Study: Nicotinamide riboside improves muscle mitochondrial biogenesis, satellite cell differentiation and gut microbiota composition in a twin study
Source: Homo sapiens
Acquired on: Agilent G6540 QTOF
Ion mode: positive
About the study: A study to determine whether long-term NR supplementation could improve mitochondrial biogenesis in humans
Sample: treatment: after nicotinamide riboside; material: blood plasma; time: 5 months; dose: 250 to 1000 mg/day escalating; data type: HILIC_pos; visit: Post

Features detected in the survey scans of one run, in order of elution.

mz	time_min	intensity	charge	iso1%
244.190	6.70	7.7e2	-	-
725.981	6.70	7.4e2	-	-
420.998	6.70	6.2e2	-	-
423.998	6.70	5.4e2	-	-
768.944	6.70	4.9e2	-	-
167.012	6.70	4.7e2	-	-
225.134	6.70	4.1e2	-	-
628.500	6.70	3.9e2	-	-
212.143	6.71	7.4e2	-	-
149.023	6.71	5.5e2	-	-
223.989	6.71	4.9e2	-	-
289.292	6.71	4.8e2	-	-
747.965	6.72	7.1e2	-	-
745.950	6.72	5.1e2	-	-
210.161	6.72	4.7e2	-	-
750.961	6.72	4.3e2	-	-
1091.968	6.72	3.9e2	-	-
382.991	6.72	3.8e2	-	-
563.091	6.73	1.3e3	1	34
455.139	6.73	1.3e3	-	-
595.045	6.73	1.3e3	-	-
348.021	6.73	1.1e3	1	34
617.023	6.73	1.0e3	1	44
585.073	6.73	8.6e2	-	-
562.083	6.73	8.5e2	-	-
261.119	6.73	6.7e2	-	-
497.422	6.73	6.1e2	-	-
513.418	6.73	5.9e2	-	-
260.197	6.73	5.9e2	-	-
726.983	6.73	5.3e2	-	-
597.044	6.73	4.6e2	-	-
325.200	6.73	4.2e2	-	-
748.957	6.73	4.2e2	-	-
340.349	6.73	3.8e2	-	-
189.087	6.74	1.8e3	-	-
395.996	6.74	8.3e2	-	-
239.149	6.74	5.3e2	-	-
170.128	6.74	4.2e2	-	-
398.370	6.75	4.2e2	-	-
104.070	6.76	1.7e3	-	-
419.998	6.76	1.4e3	-	-
382.380	6.76	9.6e2	-	-
226.157	6.76	7.3e2	-	-
523.852	6.76	4.1e2	-	-
90.935	6.77	5.2e2	-	-
114.091	6.77	3.8e2	-	-
435.322	6.78	8.1e2	-	-
225.131	6.78	7.1e2	-	-
184.144	6.79	5.1e2	-	-
182.963	6.79	5.0e2	-	-
185.056	6.80	1.2e3	-	-
226.181	6.80	7.4e2	-	-
322.285	6.80	6.0e2	-	-
243.287	6.80	5.8e2	-	-
422.000	6.80	5.8e2	-	-
428.340	6.80	4.9e2	-	-
385.348	6.80	4.4e2	-	-
398.977	6.81	9.1e2	-	-
424.975	6.81	5.2e2	-	-
400.980	6.81	4.2e2	-	-
381.987	6.81	4.1e2	-	-
165.112	6.81	3.8e2	-	-
145.985	6.82	7.4e2	-	-
189.133	6.82	7.3e2	-	-
708.507	6.82	6.2e2	-	-
205.082	6.83	9.8e2	-	-
114.055	6.83	4.7e2	-	-
644.493	6.83	4.3e2	-	-
158.963	6.83	3.8e2	-	-
219.097	6.86	1.2e3	-	-
364.335	6.86	5.8e2	-	-
272.232	6.86	4.8e2	-	-
679.510	6.86	3.8e2	-	-
584.473	6.87	6.1e2	-	-
395.358	6.87	5.7e2	-	-
242.219	6.87	4.5e2	-	-
485.989	6.88	4.8e2	-	-
490.948	6.88	4.8e2	-	-
167.014	6.88	4.4e2	-	-
382.927	6.88	4.0e2	-	-
341.899	6.88	3.9e2	-	-
663.454	6.89	1.5e3	-	-
468.390	6.89	1.5e3	1	22
357.249	6.89	9.1e2	-	-
333.299	6.89	5.5e2	-	-
541.448	6.89	5.0e2	-	-
384.403	6.89	4.5e2	-	-
468.966	6.90	9.1e2	-	-
282.279	6.90	4.4e2	-	-
428.383	6.91	5.0e2	-	-
472.967	6.91	4.4e2	-	-
308.295	6.92	1.0e3	-	-
311.313	6.92	5.1e2	-	-
288.118	6.92	4.7e2	-	-
114.064	6.92	4.5e2	-	-
145.076	6.93	4.8e2	-	-
316.323	6.93	4.5e2	-	-
237.232	6.94	7.9e2	-	-
257.223	6.94	3.9e2	-	-
707.491	6.95	4.7e2	-	-
